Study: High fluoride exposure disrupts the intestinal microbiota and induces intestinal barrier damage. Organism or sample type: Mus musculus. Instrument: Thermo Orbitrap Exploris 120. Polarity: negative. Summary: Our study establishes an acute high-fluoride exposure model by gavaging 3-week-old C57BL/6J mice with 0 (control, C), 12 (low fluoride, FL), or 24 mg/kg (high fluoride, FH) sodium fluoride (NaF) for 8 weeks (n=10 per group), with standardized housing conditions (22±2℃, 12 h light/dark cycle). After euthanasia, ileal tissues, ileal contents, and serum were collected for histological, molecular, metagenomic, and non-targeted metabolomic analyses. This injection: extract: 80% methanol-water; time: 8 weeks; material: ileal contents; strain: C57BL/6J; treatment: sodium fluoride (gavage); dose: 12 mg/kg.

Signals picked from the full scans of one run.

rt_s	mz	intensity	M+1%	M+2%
274	89.8348	4.0e5	-	-
274	498.7436	3.5e6	57	-
274	900.5280	2.7e6	68	-
274	327.2165	9.6e5	-	-
274	465.3216	9.5e5	41	-
274	935.5532	9.0e5	-	-
274	523.1987	8.9e5	-	-
274	870.5751	6.6e5	-	-
274	492.3318	4.5e5	-	-
274	871.5898	4.2e5	-	-
274	957.5036	1.7e6	49	-
274	511.3268	1.1e6	-	-
274	428.2095	7.9e5	-	-
274	197.8073	7.8e5	-	-
274	574.2520	7.3e5	-	-
274	199.8044	5.7e5	-	-
274	509.3105	5.2e5	-	-
274	128.0098	5.1e5	-	-
274	547.3252	4.9e5	-	-
274	441.2399	4.5e5	-	-
275	405.2643	2.2e6	-	-
275	461.2890	1.7e6	-	-
275	323.1983	1.5e6	-	-
275	691.4775	1.5e6	44	-
275	287.6108	9.8e5	-	-
275	195.8103	8.3e5	-	-
275	555.2962	5.4e5	-	-
275	571.2911	4.3e5	-	-
275	387.1467	1.6e6	22	-
275	568.3275	9.4e5	-	-
275	541.2828	8.2e5	-	-
275	302.5980	7.4e5	-	-
275	476.3001	5.1e5	-	-
275	568.1213	4.8e5	-	-
275	553.3013	4.4e5	-	-
275	487.3048	1.6e6	28	-
275	911.4998	1.3e6	48	-
275	113.3218	8.7e5	-	-
275	100.7314	7.0e5	-	-
275	311.1678	6.1e5	-	-
275	536.2991	5.0e5	-	-
275	526.3051	4.2e5	-	-
276	90.6172	1.9e6	-	-
276	607.1290	8.0e5	50	-
276	457.2952	6.2e5	-	-
276	545.3134	5.6e5	-	-
276	544.2640	4.3e5	-	-
276	90.8422	1.5e6	-	-
276	837.5483	1.5e6	47	-
276	815.0596	1.0e6	-	-
276	454.3294	1.0e6	-	-
276	454.3201	6.8e5	-	-
276	385.1310	6.3e5	-	-
276	696.9053	6.0e5	79	-
276	940.5872	5.8e5	-	-
276	495.2957	5.7e5	-	-
276	854.5427	5.7e5	-	-
276	520.3629	4.8e5	-	-
276	896.5885	4.2e5	-	-
276	425.2888	1.7e6	-	-
276	498.3363	1.1e6	-	-
276	513.2887	8.6e5	-	-
276	453.2189	8.6e5	-	-
276	257.0813	8.1e5	-	-
276	706.9065	6.4e5	-	-
276	944.5170	5.7e5	-	-
276	523.2201	5.2e5	-	-
276	203.8938	4.7e5	-	-
276	521.3112	4.1e5	-	-
276	502.7624	4.0e5	-	-
276	365.0323	1.6e6	-	-
276	768.3756	1.6e6	26	-
276	538.3193	1.4e6	54	-
276	453.0287	6.2e5	-	-
276	370.1681	5.9e5	-	-
277	972.0174	1.2e6	84	-
277	558.3092	9.7e5	-	-
277	973.5201	4.7e5	-	-
277	109.8361	4.5e5	-	-
277	843.5246	4.5e5	-	-
277	886.6017	2.1e6	58	-
277	389.1624	8.9e5	-	-
277	889.6042	6.6e5	-	-
277	917.4914	5.1e5	-	-
277	932.5838	4.4e5	-	-
277	432.2204	4.0e5	-	-
277	977.4852	2.6e6	59	52
277	481.3150	1.3e6	29	-
277	578.2413	1.1e6	-	-
277	737.5189	9.4e5	34	-
277	109.7249	9.2e5	-	-
277	387.2388	6.2e5	-	-
277	405.1570	4.4e5	-	-
277	927.4942	4.2e5	-	-
278	540.2988	3.6e6	-	-
278	423.2737	2.4e6	25	-
278	298.1155	1.3e6	-	-
278	990.5225	1.2e6	-	-
278	555.2102	9.7e5	-	-
278	295.1022	5.2e5	-	-
278	109.8365	4.6e5	-	-
278	767.8742	1.8e6	53	-
278	475.2663	1.1e6	45	-
278	801.5500	9.8e5	55	-
278	429.1568	7.5e5	-	-
278	365.2087	6.5e5	-	-
278	493.3156	4.9e5	-	-
278	537.2698	4.4e5	-	-
278	393.2634	2.4e6	26	-
278	554.3472	1.9e6	36	-
278	136.8913	1.8e6	-	-
278	469.2792	1.6e6	-	-
278	538.2836	1.3e6	-	-
278	316.6317	1.2e6	-	-
278	439.2684	9.0e5	-	-
278	491.2635	8.8e5	-	-
278	135.8944	6.5e5	-	-
278	260.1080	6.2e5	-	-
278	471.2409	3.4e6	27	-
278	670.2671	3.3e6	47	19
278	606.3189	2.3e6	30	40
278	582.2911	1.3e6	75	-
278	463.3051	7.9e5	-	-
278	509.3104	6.9e5	36	-
278	315.6240	6.4e5	-	-
278	462.3216	5.2e5	-	-
278	569.2775	4.6e5	-	-
278	311.2219	4.5e5	-	-
279	598.2133	2.9e6	41	-
279	556.2940	1.7e6	44	-
279	541.3029	1.0e6	-	-
279	197.8075	9.2e5	-	-
279	217.8533	8.2e5	-	-
279	195.8103	8.0e5	-	-
279	374.1346	7.9e5	-	-
279	502.2896	5.4e5	-	-
279	506.3468	4.7e5	-	-
279	703.3259	2.6e6	38	-
279	498.2396	1.4e6	-	-
279	809.5185	1.2e6	-	-
279	491.7537	7.0e5	-	-
279	480.2775	5.9e5	-	-
279	464.3000	5.6e5	-	-
279	214.8587	5.5e5	-	-
279	523.1989	3.3e6	38	-
279	115.9204	3.0e6	-	-
279	847.5115	3.0e6	53	-
279	90.1693	2.7e6	-	-
279	937.5693	2.2e6	69	-
279	893.5073	1.9e6	57	-
279	884.5860	1.8e6	43	-
279	100.5076	1.2e6	-	-
279	833.5163	1.0e6	-	-
279	701.8783	8.0e5	-	-
279	829.5443	7.8e5	-	-
279	907.0276	1.9e6	-	-
279	871.5865	1.0e6	49	-
279	202.8860	7.8e5	-	-
279	112.8183	6.8e5	-	-
279	101.3168	5.2e5	-	-
280	469.2611	8.6e5	-	-
280	468.2592	1.4e6	-	-
280	835.5317	6.3e5	-	-
280	516.3070	5.7e5	-	-
280	203.3897	9.6e5	-	-
280	203.6405	5.0e5	-	-
281	869.5749	8.1e5	-	-
281	397.1681	6.9e5	-	-
281	132.9231	3.0e6	-	-
281	908.0358	1.4e6	100	-
281	412.1365	9.5e5	-	-
281	363.0166	6.0e5	-	-
281	556.3191	4.7e5	-	-
281	456.2932	3.4e6	-	-
281	815.0587	2.9e6	-	-
281	470.2750	2.6e6	-	-
281	90.8421	1.1e6	-	-
281	696.9040	1.0e6	79	-
281	611.4227	6.1e5	-	-
282	933.4990	1.5e6	-	-
282	113.3222	1.0e6	-	-
282	509.2087	7.7e5	-	-
282	837.5461	7.2e5	-	-
282	100.7314	6.6e5	-	-
282	810.5227	5.3e5	-	-
282	124.5727	4.5e5	-	-
282	496.2953	5.1e5	-	-
283	939.5838	3.1e6	50	-
283	501.2889	2.9e6	24	-
283	448.3058	1.2e6	-	-
283	607.1285	7.6e5	-	-
283	831.5598	7.5e5	-	-
283	494.2569	5.3e5	-	-
283	957.0106	4.7e5	-	-
283	307.1177	4.1e5	-	-
283	492.7623	1.3e6	52	-
283	466.2258	1.0e6	-	-
283	608.1322	5.2e5	-	-
283	128.0350	4.0e5	-	-
283	480.2773	4.0e5	-	-
283	947.4750	1.2e6	52	-
283	619.3043	8.2e5	-	-
283	475.2663	7.9e5	-	-
283	753.3703	4.4e5	-	-
283	476.2687	4.1e5	-	-
283	327.2167	1.7e6	25	-
283	593.3588	1.2e6	34	-
283	492.2738	4.4e5	-	-
283	488.2396	4.2e5	-	-
283	538.2839	4.1e5	-	-
284	297.6144	2.5e6	37	-
284	471.2413	2.0e6	37	-
284	423.2736	1.1e6	-	-
284	481.3157	7.1e5	-	-
284	476.2466	7.0e5	-	-
284	694.8453	6.6e5	70	-
284	286.6031	6.5e5	-	-
284	479.3376	6.1e5	-	-
284	511.3267	5.8e5	-	-
284	208.4953	5.4e5	-	-
284	295.6084	3.2e6	-	-
284	294.6006	1.4e6	39	-
284	179.0556	1.0e6	-	-
284	510.2885	9.9e5	-	-
284	377.1995	8.5e5	-	-
284	505.3158	8.0e5	-	-
284	913.3873	7.2e5	57	-
284	841.4580	7.1e5	78	-
284	566.2746	5.5e5	-	-
284	578.2451	4.6e5	-	-
284	499.2521	4.2e5	-	-
284	594.2401	2.3e6	-	-
284	540.3351	8.1e5	-	-
284	234.8193	7.9e5	-	-
284	530.2855	7.7e5	-	-
284	135.8945	7.3e5	-	-
284	316.7784	6.4e5	-	-
284	192.9283	5.7e5	-	-
284	465.3212	5.7e5	47	-
284	467.2094	5.2e5	-	-
284	567.3164	5.2e5	41	-
285	517.3163	2.1e6	39	-
285	136.8913	2.0e6	-	-
285	316.6318	1.4e6	42	-
285	933.4668	1.1e6	66	16
285	287.6109	7.4e5	-	-
285	315.6240	6.7e5	-	-
285	374.1993	4.5e5	-	-
285	287.2221	4.4e5	-	-
285	155.8652	4.0e5	-	-
285	410.2357	1.8e6	33	-
285	305.1238	1.6e6	-	-
285	302.5980	6.7e5	-	-
285	478.3168	5.6e5	-	-
285	289.6164	5.4e5	-	-
285	291.1594	5.4e5	-	-
285	467.2643	5.3e5	-	-
285	631.2230	4.3e5	-	-
285	877.5813	1.3e6	51	-
285	296.1100	9.8e5	-	-
285	392.1817	8.6e5	-	-
285	498.2495	7.8e5	-	-
285	595.2424	7.0e5	-	-
285	879.5954	6.6e5	69	-
285	365.2089	5.0e5	-	-
285	153.8682	4.9e5	-	-
285	955.4891	4.3e5	62	-
285	555.1878	4.1e5	-	-
285	523.1994	3.4e6	35	-
285	386.2359	2.2e6	27	-
285	197.8074	1.9e6	-	-
285	702.8867	1.4e6	87	-
285	550.3156	8.7e5	47	-
285	605.1141	8.6e5	-	-
285	515.2857	8.2e5	-	-
285	377.2324	8.0e5	-	-
285	492.2554	7.9e5	-	-
285	90.1714	7.7e5	-	-
285	643.2235	5.6e5	-	-
286	703.8936	2.0e6	58	-
286	195.8104	1.4e6	-	-
286	199.8045	1.1e6	-	-
286	461.2894	9.7e5	30	-
286	705.9034	4.0e5	-	-
286	721.5238	2.4e6	48	16
286	719.5085	2.3e6	54	-
286	349.2138	1.9e6	19	33
286	277.7695	9.0e5	-	-
286	90.3953	7.5e5	-	-
286	279.7664	6.5e5	-	-
286	837.5471	4.1e5	-	-
286	627.3522	2.6e6	41	-
286	629.3677	1.7e6	41	-
286	413.1625	1.6e6	38	-
286	444.2594	7.9e5	-	-
286	394.1681	7.0e5	-	-
286	474.2528	6.3e5	-	-
286	425.2897	5.1e5	-	-
286	691.2679	4.2e5	54	-
286	553.3367	1.3e6	-	-
286	543.2620	5.9e5	-	-
286	799.5357	5.6e5	46	-
286	801.5490	5.5e5	-	-
286	376.2328	4.9e5	-	-
286	520.7746	4.0e5	-	-
287	372.1840	1.6e6	-	-
287	486.3429	1.0e6	35	-
287	421.2584	9.7e5	-	-
287	260.1080	8.9e5	-	-
287	513.2885	8.5e5	-	-
287	393.2639	8.3e5	-	-
287	526.3038	5.6e5	55	-
287	570.3417	4.4e5	51	-
287	520.3631	2.8e6	33	13
287	871.5899	1.6e6	51	26
287	439.2689	1.4e6	37	-
287	87.0085	1.4e6	-	-
287	453.2995	1.4e6	-	-
287	311.1679	5.8e5	-	-
287	453.7384	4.4e5	-	-
287	869.5761	2.0e6	52	-
287	476.3004	2.0e6	27	-
288	563.2305	1.8e6	40	16
288	528.7725	4.1e5	-	-
288	469.2796	1.2e6	-	-
288	572.2889	8.9e5	38	-
288	962.6371	7.2e5	-	-
288	199.9962	5.7e5	-	-
288	459.2740	5.6e5	-	-
288	503.3011	5.0e5	-	-
288	515.2658	4.8e5	-	-
288	654.2725	2.1e6	43	-
288	435.2742	1.3e6	29	-
288	433.2586	1.0e6	24	-
288	200.8584	5.9e5	-	-
288	231.9311	5.5e5	-	-
288	766.8666	4.7e5	120	-
288	132.8999	4.3e5	-	-
288	939.4938	2.3e6	55	24
288	473.3262	1.7e6	35	-
288	975.4705	7.0e5	54	41
288	477.3214	4.3e5	-	-
289	112.9853	7.6e5	-	-
289	449.2897	5.9e5	-	-
289	285.2064	1.9e6	19	-
289	487.3056	1.0e6	32	-
289	317.6399	8.1e5	-	-
289	495.3313	5.8e5	39	-
289	243.1596	1.3e6	-	-
290	618.2726	2.4e6	36	-
290	495.2956	1.1e6	39	-
290	545.3137	5.9e5	26	-
290	296.6075	4.0e5	-	-
290	924.6195	1.7e6	85	-
290	305.6256	6.6e5	-	-
290	511.2722	6.4e5	-	-
290	451.2154	4.6e5	-	-
290	90.2825	4.3e5	-	-
290	833.5177	8.5e5	58	-
290	931.5258	6.7e5	64	-
290	515.3037	2.6e6	33	-
290	538.3196	1.7e6	41	-
290	478.2624	1.5e6	37	-
290	90.1714	9.8e5	-	-
290	526.3205	4.3e5	-	-
291	907.5918	2.9e6	59	-
291	547.3266	2.0e6	34	-
291	499.1998	1.0e6	31	-
291	921.5723	4.9e5	70	-
291	481.2982	4.0e5	-	-
291	601.2461	1.1e6	46	-
291	893.6142	8.9e5	69	-
291	478.3162	5.9e5	40	-
291	88.6181	5.4e5	-	-
291	193.0866	4.8e5	-	-
291	391.2841	3.1e6	28	-
291	492.7622	2.7e6	42	-
291	491.2096	1.9e6	36	-
291	944.6264	9.0e5	37	-
291	484.7647	5.1e5	-	-
291	279.6134	4.3e5	-	-
291	588.3090	4.1e5	-	-
292	293.1752	1.8e6	16	-
292	607.3474	4.6e5	-	-
292	801.4259	4.5e5	-	-
292	688.9064	4.4e5	-	-
292	591.1351	4.2e5	-	-
292	217.8533	1.5e6	-	-
292	396.1840	5.9e5	-	-
292	311.2220	5.7e5	-	-
292	573.2858	4.6e5	-	-
292	687.3307	2.7e6	43	-
292	309.2062	1.4e6	20	-
292	435.2743	8.9e5	-	-
292	221.0850	8.3e5	-	-
292	128.0098	7.7e5	-	-
292	214.8588	7.0e5	-	-
292	500.2533	2.4e6	-	-
292	506.3477	2.1e6	25	-
292	605.1134	1.6e6	46	-
